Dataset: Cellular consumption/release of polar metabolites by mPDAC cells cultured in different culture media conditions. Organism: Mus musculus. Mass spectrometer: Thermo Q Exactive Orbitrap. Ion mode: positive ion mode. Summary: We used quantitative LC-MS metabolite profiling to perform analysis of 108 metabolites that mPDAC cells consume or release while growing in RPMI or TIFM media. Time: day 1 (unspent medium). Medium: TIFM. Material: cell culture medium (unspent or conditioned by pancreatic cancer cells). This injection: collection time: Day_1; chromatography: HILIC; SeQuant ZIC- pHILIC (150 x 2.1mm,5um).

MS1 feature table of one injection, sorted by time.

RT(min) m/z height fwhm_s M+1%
14.15 231.070 1.1e5 24 -
14.15 337.172 5.1e4 18 -
14.15 155.082 4.1e4 17 -
14.17 266.135 9.9e4 30 -
14.17 159.504 6.2e4 5 -
14.17 131.084 5.5e4 17 -
14.23 212.107 8.0e4 11 -
14.23 274.995 5.8e4 42 -
14.28 316.189 8.3e4 14 -
14.30 262.125 5.1e4 16 -
14.30 342.203 4.0e4 12 -
14.32 106.972 5.4e4 37 -
14.32 424.034 5.3e4 8 -
14.34 189.149 4.3e4 79 -
14.36 186.944 6.3e4 14 -
14.36 401.888 4.1e4 13 -
14.38 256.175 5.4e4 11 -
14.38 79.990 4.8e4 18 -
14.38 360.324 4.6e4 19 -
14.40 74.079 2.6e5 8 -
14.40 166.065 5.8e4 40 -
14.40 423.999 4.8e4 8 -
14.40 216.124 4.6e4 82 -
14.42 181.162 2.0e5 10 -
14.42 199.108 4.6e4 54 -
14.44 198.113 7.9e4 35 -
14.44 228.124 7.1e4 8 -
14.44 378.902 4.8e4 12 -
14.44 119.082 4.0e4 22 -
14.46 83.061 9.1e5 152 -
14.46 123.041 1.8e5 205 -
14.46 74.060 7.2e4 29 -
14.46 138.092 5.3e4 8 -
14.46 117.451 5.3e4 8 -
14.46 74.227 4.8e4 6 -
14.48 242.159 7.5e4 13 -
14.48 312.403 7.1e4 7 -
14.48 259.191 5.9e4 8 -
14.48 452.882 5.5e4 20 -
14.50 637.998 1.3e5 12 -
14.50 553.817 7.5e4 7 -
14.50 273.961 7.0e4 20 -
14.50 287.220 5.7e4 10 -
14.50 903.631 4.6e4 7 -
14.52 74.079 5.7e5 8 -
14.52 638.011 1.2e5 19 -
14.52 329.140 4.5e4 7 -
14.54 159.500 2.1e5 25 -
14.54 181.074 1.6e5 12 -
14.54 301.950 8.4e4 12 -
14.54 84.064 5.9e4 46 -
14.54 96.145 5.8e4 8 -
14.56 181.157 2.8e5 13 -
14.56 181.104 2.8e5 8 -
14.56 136.146 1.4e5 23 -
14.56 181.187 1.3e5 21 -
14.56 668.287 1.1e5 7 -
14.56 181.178 1.0e5 7 -
14.56 384.585 9.7e4 25 -
14.56 116.005 9.4e4 13 -
14.56 159.556 8.6e4 10 -
14.56 586.860 8.4e4 8 -
14.56 188.129 8.2e4 13 -
14.56 85.219 7.8e4 13 -
14.56 340.883 7.5e4 12 -
14.56 264.962 7.2e4 23 -
14.56 115.967 7.2e4 10 -
14.56 105.111 6.6e4 31 -
14.56 94.340 6.1e4 10 -
14.56 90.458 4.8e4 12 -
14.58 181.124 3.8e5 24 -
14.58 181.107 3.6e5 17 -
14.58 75.070 1.8e5 6 -
14.58 181.099 1.2e5 10 -
14.58 168.776 7.7e4 29 -
14.58 74.228 6.8e4 23 -
14.58 155.740 6.7e4 17 -
14.58 115.999 6.1e4 11 -
14.60 181.129 9.4e5 18 -
14.60 181.119 4.4e5 7 -
14.60 181.112 3.9e5 14 -
14.60 159.558 1.3e5 23 -
14.60 144.928 9.7e4 12 -
14.60 192.272 9.6e4 17 -
14.60 350.418 9.3e4 26 -
14.60 213.160 9.0e4 8 -
14.60 437.020 8.6e4 29 -
14.60 149.024 7.6e4 11 -
14.60 115.618 7.2e4 12 -
14.60 113.241 7.2e4 13 -
14.60 115.997 6.9e4 8 -
14.60 109.809 6.8e4 32 -
14.60 463.993 6.4e4 8 -
14.60 85.214 5.8e4 14 -
14.60 89.217 5.8e4 17 -
14.60 85.215 5.5e4 7 -
14.60 84.881 5.3e4 18 -
14.60 71.804 4.9e4 11 -
14.60 76.094 4.7e4 20 -
14.62 181.161 6.9e5 14 -
